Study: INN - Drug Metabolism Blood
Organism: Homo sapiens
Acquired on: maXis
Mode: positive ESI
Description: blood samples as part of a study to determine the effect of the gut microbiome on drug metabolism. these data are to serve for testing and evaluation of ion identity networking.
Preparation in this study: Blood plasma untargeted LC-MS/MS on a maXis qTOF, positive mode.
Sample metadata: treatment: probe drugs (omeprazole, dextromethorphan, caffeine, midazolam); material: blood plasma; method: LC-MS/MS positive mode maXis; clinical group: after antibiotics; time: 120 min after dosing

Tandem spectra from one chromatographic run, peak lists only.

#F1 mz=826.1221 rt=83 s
M/Z          Abund
=========================
188.0722     19
203.0539     30
205.0986     19
470.1473     6
497.0015     5
621.9227     6
622.0292     100
623.0350     14
644.0084     65
644.6635     5
645.0125     8
645.0528     9
751.5104     5
753.5042     6

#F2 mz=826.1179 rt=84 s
M/Z          Abund
=========================
188.0725     14
190.0774     6
203.0518     20
205.0999     20
585.5468     4
622.0268     100
623.0181     7
623.9950     4
633.0236     4
642.9092     4
644.0123     58
645.0245     6
656.9856     4
687.0374     6

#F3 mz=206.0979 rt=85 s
M/Z          Abund
=========================
118.0651     3
144.0822     3
146.0609     25
159.0930     4
170.0610     3
188.0719     100
189.0750     13

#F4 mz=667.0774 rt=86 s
M/Z          Abund
=========================
164.9229     20
249.0689     16
254.9260     11
464.9107     9
480.9809     11
494.9668     9
506.8371     9
516.8722     10
532.9180     10
540.0168     9
598.1882     9
622.0323     100
623.0288     19
634.7961     8

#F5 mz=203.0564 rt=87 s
M/Z          Abund
=========================
146.0605     24
159.0943     9
188.0722     100
203.0535     10

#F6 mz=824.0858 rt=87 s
M/Z          Abund
=========================
188.0783     12
203.0592     40
204.0613     14
205.0974     12
249.0651     16
462.9104     9
557.8949     10
605.8970     10
621.9278     11
622.0255     56
623.0276     14
644.0101     100
645.0084     26
646.0494     12

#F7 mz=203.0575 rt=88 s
M/Z          Abund
=========================
118.0643     5
121.1036     6
132.0832     6
144.0791     5
146.0617     19
159.0905     11
188.0738     100

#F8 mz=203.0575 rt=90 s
M/Z          Abund
=========================
118.0634     5
142.0670     7
144.0401     5
146.0608     24
159.0982     9
160.9650     13
170.0582     7
178.9684     6
188.0735     100
203.0605     21

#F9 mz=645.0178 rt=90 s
M/Z          Abund
=========================
413.8430     58
422.8351     63
422.9601     49
439.5118     72
442.8438     51
453.4223     65
465.2509     100
506.8683     42
532.8883     37
535.0882     44

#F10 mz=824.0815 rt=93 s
M/Z          Abund
=========================
203.0526     75
204.0537     7
304.8752     7
444.7891     7
519.8245     8
590.0743     13
602.9705     8
603.2289     7
622.0469     8
644.0078     100
645.0247     10
664.0095     12
707.8195     8
714.8303     7

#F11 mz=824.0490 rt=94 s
M/Z          Abund
=========================
107.9535     7
203.0572     24
221.0672     14
226.9485     6
366.8773     8
526.7521     5
598.8492     4
616.7711     4
621.9904     6
644.0092     100
645.0132     11
655.4211     5
739.2938     7
741.0958     5

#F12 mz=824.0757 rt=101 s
M/Z          Abund
=========================
203.0555     54
221.0443     10
472.7983     7
478.8849     16
562.7703     10
588.7578     10
588.8345     9
612.3781     11
643.9040     8
644.0137     100
645.0032     33
646.0128     10
672.9666     8
690.9851     9

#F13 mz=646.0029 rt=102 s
M/Z          Abund
=========================
203.0506     9
306.8596     9
394.9944     8
465.0398     8
474.9391     7
482.0272     6
513.4266     12
544.9833     5
561.0271     5
562.9022     10
578.7490     6
605.7763     7
614.1306     6
644.0124     100

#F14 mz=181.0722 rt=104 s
M/Z          Abund
=========================
97.9708      9
124.0513     12
131.9732     4
141.9589     6
159.9725     5
181.0754     100

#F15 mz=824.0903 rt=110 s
M/Z          Abund
=========================
175.0335     14
203.0529     63
204.0580     5
624.2504     6
628.8512     9
631.7640     6
644.0057     100
645.0121     17
648.9972     6
669.4599     8
675.0319     6
696.7909     6
710.8596     7
720.9041     6

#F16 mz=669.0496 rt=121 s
M/Z          Abund
=========================
173.0968     8
327.1467     8
368.9166     8
476.3897     10
481.8077     10
512.0270     8
541.8533     10
607.0291     10
622.0257     100
622.9807     10
628.9815     10
647.5342     8
649.4976     10
669.0472     14

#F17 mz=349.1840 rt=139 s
M/Z          Abund
=========================
87.0451      9
177.0375     6
217.9899     9
258.0289     4
289.9862     10
293.0371     9
349.1840     100

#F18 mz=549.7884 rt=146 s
M/Z          Abund
=========================
86.0981      7
97.0285      8
110.0713     17
128.1067     6
159.0936     7
169.0798     6
199.1797     6
271.0332     6
296.1614     10
324.1407     11
357.1397     6
472.7725     9
541.7657     6
549.7856     100

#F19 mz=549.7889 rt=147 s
M/Z          Abund
=========================
110.0713     20
111.0727     5
159.0949     5
170.0805     5
175.1211     11
187.0882     5
272.1813     7
296.1537     9
324.1404     7
413.4286     6
414.2543     6
472.7518     5
542.8466     5
549.7914     100

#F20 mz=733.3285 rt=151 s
M/Z          Abund
=========================
136.0791     43
137.0751     20
182.0825     100
239.1055     16
259.1096     15
284.1048     14
296.1230     36
353.1469     17
359.1219     16
446.2624     16
497.1938     15
574.2988     16
715.9543     19
729.5217     16

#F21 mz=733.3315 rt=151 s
M/Z          Abund
=========================
136.0746     15
182.0849     60
239.1068     47
240.1322     60
440.1695     19
561.1895     15
562.1931     16
575.3062     15
590.7794     15
662.1648     18
686.2640     20
715.7516     15
724.3226     23
733.3320     100

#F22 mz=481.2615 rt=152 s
M/Z          Abund
=========================
86.0963      10
110.0714     10
132.9951     12
162.0577     18
269.1645     17
278.8939     10
304.8828     12
334.7246     13
352.1516     13
389.2053     10
398.2175     11
416.9496     9
453.6530     13
481.2632     100

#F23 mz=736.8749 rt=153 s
M/Z          Abund
=========================
136.0806     30
137.0805     19
165.0547     28
182.0808     100
193.0948     24
202.0802     17
230.0766     19
239.1018     32
268.1247     16
353.1530     19
440.1841     30
724.5291     16
733.3051     16
733.8343     28

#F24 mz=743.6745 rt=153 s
M/Z          Abund
=========================
230.0809     6
240.1345     15
337.1479     17
352.1941     6
382.1738     7
497.2096     9
578.3147     11
578.8054     11
680.3585     9
680.8459     11
737.9891     16
738.3394     7
739.0075     6
743.6731     100

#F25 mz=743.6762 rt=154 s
M/Z          Abund
=========================
87.0550      5
240.1339     10
268.1300     6
337.1545     9
497.2052     8
504.7724     6
579.3071     6
654.9644     6
680.3554     15
680.8386     12
737.6646     12
738.0042     8
740.2811     6
743.6739     100

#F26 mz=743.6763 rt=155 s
M/Z          Abund
=========================
214.1198     7
240.1331     7
337.1556     10
344.1842     12
433.1790     6
497.1935     7
578.3127     13
655.8536     9
680.3633     10
680.8567     18
681.3551     7
731.9932     7
737.9996     8
743.6743     100

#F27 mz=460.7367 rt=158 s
M/Z          Abund
=========================
157.1042     5
185.0995     5
237.1353     8
263.1401     100
264.1434     9
285.1864     4
329.6665     10
350.1774     4
378.1960     12
424.2295     6
429.0000     4
451.7259     6
452.2327     4
460.7398     17

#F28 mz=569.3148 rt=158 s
M/Z          Abund
=========================
203.0430     7
212.9264     9
230.8748     6
254.1177     7
286.0300     8
353.8544     7
362.1501     9
392.1039     6
420.7466     12
453.3542     9
464.5328     7
524.2814     9
525.8311     7
569.3117     100

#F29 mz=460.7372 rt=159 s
M/Z          Abund
=========================
166.0899     11
233.8534     10
233.9959     14
255.0253     13
263.1392     100
264.1436     20
280.9921     10
368.2025     10
372.3779     12
378.1965     15
416.9751     15
438.7215     12
451.7173     10
460.7382     21

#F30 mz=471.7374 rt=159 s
M/Z          Abund
=========================
86.0962      100
87.1030      14
110.0706     20
132.1021     100
193.1504     16
211.0372     13
245.1869     28
245.8582     12
296.1493     27
306.1204     20
324.1432     75
341.1564     16
397.1835     31
453.1940     24

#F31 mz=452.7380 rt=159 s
M/Z          Abund
=========================
84.0416      11
120.0814     21
167.1234     11
226.1191     10
263.1418     100
264.1450     18
299.1659     22
347.1998     26
350.1703     17
351.1787     13
401.2058     11
408.2400     13
443.7347     23
445.9554     16

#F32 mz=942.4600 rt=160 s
M/Z          Abund
=========================
110.0714     11
173.1259     13
324.1457     40
435.1639     12
442.7749     12
583.2859     15
750.9684     11
803.9707     12
815.9116     11
865.4304     15
886.6656     15
925.4473     11
939.4035     25
942.4597     100

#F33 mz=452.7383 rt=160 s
M/Z          Abund
=========================
120.0832     8
185.0928     4
192.1089     4
263.1419     100
264.1485     12
321.6756     17
350.1634     4
362.2016     4
370.2021     22
408.2335     7
416.2460     4
443.7366     6
448.9283     4
452.7386     13

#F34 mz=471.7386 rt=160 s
M/Z          Abund
=========================
86.0964      97
132.1024     100
142.9395     12
159.0948     20
198.0220     15
232.9910     15
245.1959     19
292.1375     12
296.1462     12
318.1367     12
324.1467     22
349.6530     19
435.1775     19
453.1898     16

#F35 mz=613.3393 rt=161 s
M/Z          Abund
=========================
295.0199     12
309.1466     12
325.0959     13
352.1370     17
353.0562     15
366.4472     12
402.9551     12
420.9511     15
438.1902     12
450.8778     12
567.2739     10
576.4796     10
608.4772     16
613.3411     100

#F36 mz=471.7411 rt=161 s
M/Z          Abund
=========================
86.0964      57
110.0698     28
132.0998     46
232.9861     45
287.0049     35
290.8477     45
338.8605     28
374.6614     42
407.1963     39
435.1753     31
453.3424     100
454.3506     40
456.6952     31
464.6974     32

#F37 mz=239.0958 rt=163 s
M/Z          Abund
=========================
105.0672     7
147.0461     9
147.0905     10
152.9783     5
165.0513     6
176.9847     4
179.0710     34
193.0887     51
194.0883     18
213.9897     8
221.0818     11
239.0941     100

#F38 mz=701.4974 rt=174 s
M/Z          Abund
=========================
120.0865     10
282.8484     19
392.3664     11
520.8819     12
522.7547     13
548.4792     11
563.5253     11
628.8364     15
644.0091     100
645.0161     24
668.8413     11
684.5534     11
696.1040     20
701.4877     42

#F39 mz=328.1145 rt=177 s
M/Z          Abund
=========================
80.9489      12
157.0075     6
174.9401     10
199.0705     9
223.1479     7
239.1268     8
280.1085     6
286.9174     7
295.1431     9
297.0978     9
299.0769     10
310.0590     6
313.0935     10
328.1120     100

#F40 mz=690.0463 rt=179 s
M/Z          Abund
=========================
86.0964      8
173.1301     100
174.1302     7
201.1242     35
227.1052     9
245.1281     7
275.1692     11
298.1831     11
317.1667     8
591.9238     6
624.1166     8
656.5284     17
656.6957     10
686.3749     13

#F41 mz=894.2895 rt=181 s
M/Z          Abund
=========================
216.1349     8
354.2160     8
659.3643     9
734.4439     12
767.1109     13
767.4722     10
767.7859     10
833.1484     7
866.0059     6
867.0298     7
871.4844     8
871.8256     13
872.1627     9
894.2860     100

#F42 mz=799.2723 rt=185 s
M/Z          Abund
=========================
215.1394     32
229.0982     17
243.1342     62
299.1275     20
314.1710     100
316.1344     26
358.2154     13
427.2561     43
429.2082     13
448.7734     13
587.3171     13
728.3887     13
787.8200     13
799.2681     49

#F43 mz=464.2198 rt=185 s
M/Z          Abund
=========================
89.0580      3
253.1854     3
288.1614     8
297.1251     27
298.1270     4
311.1475     4
344.1758     4
381.3778     3
385.8105     2
390.1913     5
403.1448     2
446.1913     3
449.2013     4
464.2214     100

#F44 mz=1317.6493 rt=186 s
M/Z          Abund
=========================
126.0576     23
138.0572     68
168.0676     69
204.0900     54
274.0929     100
292.0981     29
314.0846     21
366.1419     82
1005.2034    21
1307.1176    23
1310.0232    25
1313.9100    29
1314.2089    22
1315.6556    23

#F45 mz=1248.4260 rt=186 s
M/Z          Abund
=========================
121.0304     21
130.0641     19
138.0575     40
168.0658     33
204.0887     45
274.0931     46
292.1070     22
366.1418     100
393.7254     19
1213.0116    23
1227.5486    21
1236.9663    18
1237.8063    19
1241.5964    20

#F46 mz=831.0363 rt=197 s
M/Z          Abund
=========================
86.0958      19
120.0814     24
136.0776     22
187.1446     42
213.0876     17
215.1425     33
217.1352     21
245.1328     23
254.1623     18
272.1710     16
328.2215     33
343.2094     100
344.2105     17
829.0568     19

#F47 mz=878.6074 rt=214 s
M/Z          Abund
=========================
84.0449      34
86.0957      51
103.0544     31
120.0819     100
129.1026     63
136.0767     40
138.0556     60
159.0926     61
168.0687     30
201.1239     31
204.0885     32
240.1344     45
248.1312     34
873.8663     33

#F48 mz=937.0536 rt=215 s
M/Z          Abund
=========================
86.0965      89
120.0813     77
129.1035     41
138.0550     100
159.0944     38
168.0656     40
186.0773     42
204.0868     82
217.0859     31
240.1342     55
262.1237     28
274.0918     68
292.0993     36
366.1411     67

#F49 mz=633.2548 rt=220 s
M/Z          Abund
=========================
169.0715     6
244.1397     4
271.1006     5
285.1270     6
299.1394     47
300.1460     15
403.1939     5
453.4056     6
462.2129     5
544.6909     4
589.0605     5
624.6679     8
631.2410     5
633.2551     100

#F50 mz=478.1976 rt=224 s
M/Z          Abund
=========================
184.0967     10
194.9851     11
268.0477     12
297.1298     20
303.1213     10
309.1048     11
385.8356     10
390.1892     11
407.2151     13
414.1871     14
450.2045     54
451.1999     13
460.1798     13
478.1981     100

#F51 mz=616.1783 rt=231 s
M/Z          Abund
=========================
204.9733     2
377.9351     2
421.2556     2
498.1541     7
499.1544     5
500.1451     2
505.7175     2
511.6253     2
555.1658     2
557.1602     19
558.1619     5
559.1743     3
614.1877     6
616.1783     100

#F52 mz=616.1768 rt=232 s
M/Z          Abund
=========================
121.1024     1
498.1495     8
499.1530     2
500.1608     1
555.1697     1
557.1618     16
558.0208     1
558.1658     4
559.1623     1
614.1805     6
616.1776     100

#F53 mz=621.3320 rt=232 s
M/Z          Abund
=========================
229.9231     6
253.1931     11
271.2076     8
289.9521     6
290.9284     6
457.9809     7
475.9919     7
477.9876     17
540.0063     27
558.0225     10
559.1649     9
560.1660     7
618.1828     100
619.1897     34

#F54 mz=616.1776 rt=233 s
M/Z          Abund
=========================
496.1635     1
497.1477     1
498.1498     6
499.1529     2
555.1724     1
556.1685     1
557.1633     15
558.1667     6
559.1694     1
614.1810     8
616.1771     100

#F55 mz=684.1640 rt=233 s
M/Z          Abund
=========================
194.0779     10
498.1497     18
521.1511     26
541.9011     8
580.1568     9
594.1665     26
595.1894     13
654.1708     16
656.1727     100
657.1807     54
658.1606     11
659.9906     9
676.9998     11
684.1566     21

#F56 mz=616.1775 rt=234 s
M/Z          Abund
=========================
497.1412     1
498.1509     5
499.1521     2
500.1558     1
555.1779     1
557.1627     13
558.1673     6
559.1725     1
614.1804     8
616.1774     100

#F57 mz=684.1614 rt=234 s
M/Z          Abund
=========================
302.1765     5
327.7076     5
352.1943     6
521.1443     26
522.1463     8
554.4875     4
594.1770     13
595.1854     9
612.3655     5
621.3303     6
627.1833     6
638.1569     6
656.1662     100
657.1731     33

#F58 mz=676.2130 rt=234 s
M/Z          Abund
=========================
106.0537     7
319.1343     6
330.6712     7
498.1534     5
557.1663     14
558.1540     6
578.1757     12
579.5420     6
614.1514     7
616.1779     100
617.1802     53
618.1801     14
662.2584     6
674.1448     6

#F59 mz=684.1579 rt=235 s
M/Z          Abund
=========================
159.1070     5
164.1056     5
315.2684     5
479.9029     5
521.1417     19
522.1404     11
594.1774     10
595.1597     6
612.1823     7
623.3446     5
654.1721     13
656.1671     100
657.1742     30
657.3034     5

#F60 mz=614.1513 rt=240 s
M/Z          Abund
=========================
299.1403     6
473.1434     6
477.1970     6
497.1470     7
498.1502     36
499.1509     19
528.1552     6
557.1644     100
558.1647     42
559.1682     9
570.1721     5
572.1516     16
574.1551     5
612.2574     10

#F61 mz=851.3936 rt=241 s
M/Z          Abund
=========================
110.0684     14
120.0780     16
129.1035     23
136.0767     17
159.0926     15
218.1496     14
437.1941     100
438.2014     13
627.8190     20
634.2033     14
806.5431     19
819.7721     14
826.6596     14
830.0833     12

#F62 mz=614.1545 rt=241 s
M/Z          Abund
=========================
485.1603     6
498.1451     26
499.1560     11
513.1252     6
514.1330     6
526.1535     7
531.9261     7
556.1754     6
557.1624     100
558.1640     33
559.1603     9
572.1482     12
573.1618     21
574.1489     8

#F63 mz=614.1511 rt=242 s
M/Z          Abund
=========================
251.1887     13
303.1339     10
420.3662     10
496.1588     11
498.1493     41
499.1490     25
511.1420     12
527.1462     17
528.1528     12
529.1647     11
557.1622     100
558.1689     37
572.1558     26
573.1455     45

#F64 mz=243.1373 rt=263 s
M/Z          Abund
=========================
173.1275     10
179.9648     7
238.8869     12
243.1379     100

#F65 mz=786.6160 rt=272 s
M/Z          Abund
=========================
86.0985      12
170.0240     6
184.0749     100
251.1772     7
352.2389     6
353.3116     8
378.1731     7
467.2898     6
467.8552     6
590.3306     6
730.9025     7
782.9827     10
784.5931     8
786.6102     48

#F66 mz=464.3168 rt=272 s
M/Z          Abund
=========================
137.1367     28
151.1091     33
223.0053     43
281.2198     49
292.3064     34
354.9374     35
377.3402     41
398.7908     33
404.3299     38
405.3192     80
407.1811     42
421.1002     37
429.3295     30
449.2656     100

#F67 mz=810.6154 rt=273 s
M/Z          Abund
=========================
184.0740     100
186.1282     11
215.1439     6
371.0054     6
371.1222     8
385.1978     6
409.3530     6
614.3615     6
630.8024     8
706.7816     12
723.3512     6
787.2219     11
807.5753     6
808.9175     8

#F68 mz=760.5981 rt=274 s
M/Z          Abund
=========================
86.0979      3
101.0715     4
120.0814     4
184.0753     100
185.0781     3
692.8587     3
704.6854     3
753.9247     3
754.8830     3
758.5742     17

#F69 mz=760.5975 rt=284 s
M/Z          Abund
=========================
124.9994     4
184.0748     100
185.0737     6
482.9750     3
756.7961     4
758.5716     7

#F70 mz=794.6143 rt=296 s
M/Z          Abund
=========================
146.9821     6
161.1299     8
167.0685     7
184.0751     100
185.0774     13
282.1035     6
299.1874     7
399.3361     6
421.2034     7
484.2581     6
654.9564     6
692.9485     6
723.4528     5
757.2924     7

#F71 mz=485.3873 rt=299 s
M/Z          Abund
=========================
151.1079     51
245.2285     54
291.2426     48
293.2564     61
299.2617     61
331.2637     53
378.7484     48
403.3620     100
429.3282     71
431.3628     58
432.3643     68
449.3799     52
467.3691     92
483.3714     61

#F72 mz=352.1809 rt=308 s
M/Z          Abund
=========================
170.9955     30
181.0531     20
185.0156     18
189.0068     49
195.0663     18
199.0268     33
211.0309     18
211.0747     19
239.0589     22
309.1358     24
311.1484     95
311.1857     23
329.1644     100
330.1629     16

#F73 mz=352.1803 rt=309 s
M/Z          Abund
=========================
152.9946     16
156.9788     19
171.0010     29
174.9902     20
184.9868     17
185.0107     15
187.0105     27
189.0081     27
203.0251     32
225.0447     22
311.1553     94
329.1639     100
330.1694     24
331.1632     40

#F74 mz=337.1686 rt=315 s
M/Z          Abund
=========================
170.9968     15
174.9898     9
184.9872     13
185.0113     12
189.0052     19
199.0065     9
199.0258     11
203.0186     12
223.1024     9
225.0462     24
239.0645     15
333.1441     10
335.1546     21
337.1678     100

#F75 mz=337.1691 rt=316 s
M/Z          Abund
=========================
153.0222     20
157.0168     23
167.0393     20
171.0336     17
185.0128     13
186.0123     17
189.0062     43
199.0272     14
205.0512     14
225.0426     39
239.0573     17
253.0795     13
335.1525     25
337.1670     100

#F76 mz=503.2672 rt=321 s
M/Z          Abund
=========================
185.0148     21
209.0812     33
227.0346     26
247.1620     24
279.2280     24
281.1023     100
282.1171     28
283.1044     32
299.1138     45
331.2726     25
459.4234     24
469.4084     48
501.3773     38
503.2676     73

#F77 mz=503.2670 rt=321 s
M/Z          Abund
=========================
143.0832     31
186.9957     29
190.1298     20
203.0275     21
213.0261     21
231.1746     29
277.1735     22
281.1040     100
282.1075     28
283.1061     25
353.2871     24
391.3615     23
485.3966     35
501.3867     53

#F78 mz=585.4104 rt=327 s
M/Z          Abund
=========================
327.2293     6
361.2336     100
362.2371     20
505.2789     5
583.2523     5
583.3896     13
585.4103     63

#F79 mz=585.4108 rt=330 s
M/Z          Abund
=========================
339.2524     6
361.2331     100
362.2372     21
582.3837     4
583.2526     8
583.3950     10
585.4122     95

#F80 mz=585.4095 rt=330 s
M/Z          Abund
=========================
339.2527     8
361.2345     100
362.2356     18
583.2509     7
583.4061     5
585.4083     77

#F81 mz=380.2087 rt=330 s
M/Z          Abund
=========================
167.0361     18
187.0081     29
189.0092     23
199.0005     28
199.0261     23
203.0213     44
273.1007     17
337.1758     25
339.1821     86
340.1871     28
357.1948     100
358.1998     26
359.1963     25
360.1920     15

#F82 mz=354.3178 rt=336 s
M/Z          Abund
=========================
75.0275      11
103.0560     11
121.0709     12
131.0900     18
145.1063     15
181.1936     12
221.0964     12
313.2963     22
314.3008     14
331.3079     100
332.3111     17
333.3142     17
333.8340     13
354.3210     23

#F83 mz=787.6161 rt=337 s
M/Z          Abund
=========================
184.0745     100
185.0772     4
784.5769     4

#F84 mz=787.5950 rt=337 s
M/Z          Abund
=========================
184.0746     100
185.0783     6
783.5718     5
787.6038     19

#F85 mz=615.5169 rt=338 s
M/Z          Abund
=========================
98.1037      14
125.1323     23
133.1018     18
281.2496     39
296.2368     26
299.2625     100
301.2658     16
335.2191     39
336.2230     15
337.2346     28
339.2560     18
575.3340     25
577.3320     29
613.4449     70

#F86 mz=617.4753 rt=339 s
M/Z          Abund
=========================
263.2404     5
281.2492     11
299.2589     14
319.2222     3
335.2179     3
337.2392     6
339.2563     3
505.4965     3
577.3381     6
595.3583     3
599.3407     3
614.4501     11
615.4584     92
617.4768     100

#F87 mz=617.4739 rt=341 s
M/Z          Abund
=========================
158.0851     3
245.2293     3
299.2640     4
335.2200     3
337.2355     9
339.2542     8
475.9910     3
477.9867     3
506.3492     3
540.0081     3
577.3331     3
614.4573     5
615.4612     63
617.4761     100

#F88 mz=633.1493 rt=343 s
M/Z          Abund
=========================
225.0659     5
229.0637     4
353.2317     5
355.0732     4
357.0746     8
358.0681     7
371.0935     4
373.0991     7
615.3858     4
615.4655     7
629.4791     4
631.3922     4
631.4856     10
633.1550     100

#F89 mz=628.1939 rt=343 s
M/Z          Abund
=========================
225.0452     49
298.0849     24
299.0614     60
331.1001     47
355.0641     100
357.0692     43
371.1036     72
373.1078     42
391.1975     60
392.2036     28
429.0921     44
446.1209     51
625.3071     28
625.3979     33

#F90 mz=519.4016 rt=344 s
M/Z          Abund
=========================
133.1035     4
139.1129     3
219.1377     4
237.1463     14
239.1634     83
240.1692     12
247.1743     3
303.2316     12
321.2455     13
377.2679     4
503.4067     6
505.4281     5
517.3884     39
519.4026     100

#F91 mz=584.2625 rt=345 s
M/Z          Abund
=========================
286.1327     18
287.1368     4
297.1249     6
299.1403     100
300.1437     18
584.2628     38
